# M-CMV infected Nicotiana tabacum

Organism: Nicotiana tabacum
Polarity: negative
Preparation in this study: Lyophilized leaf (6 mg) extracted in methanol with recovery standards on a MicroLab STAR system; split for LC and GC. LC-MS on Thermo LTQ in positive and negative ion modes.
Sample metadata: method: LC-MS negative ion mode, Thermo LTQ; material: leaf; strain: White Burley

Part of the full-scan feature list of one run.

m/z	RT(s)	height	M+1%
578.3	196	5.4e2	-
558.3	196	5.1e2	-
670.2	196	1.5e3	43
347.0	196	9.1e2	-
653.3	196	6.8e2	-
556.5	196	5.8e2	-
196.1	196	4.8e2	-
178.4	197	1.9e3	-
907.2	197	1.3e3	53
342.3	197	7.8e2	-
663.3	197	5.4e2	56
427.3	197	6.2e2	-
425.3	198	9.2e2	-
383.2	198	8.4e2	-
448.3	198	5.2e2	-
475.3	198	1.6e3	-
429.1	198	1.3e3	30
519.9	198	9.4e2	-
339.1	198	8.0e2	-
273.1	198	5.6e2	-
455.3	198	5.4e2	-
687.2	198	5.2e2	-
319.6	199	6.8e2	-
379.1	199	6.2e2	-
620.6	199	5.9e2	-
493.3	199	5.6e2	48
541.2	199	5.3e2	-
401.1	199	2.2e3	17
681.1	199	1.7e3	-
652.3	199	7.5e2	-
421.4	199	6.7e2	-
559.2	199	5.3e2	-
680.8	200	1.3e3	-
649.2	200	5.2e2	-
703.1	200	4.8e2	-
250.8	200	1.7e3	-
160.2	200	1.1e3	-
203.1	200	7.3e2	-
325.2	200	6.9e2	-
476.4	200	6.4e2	-
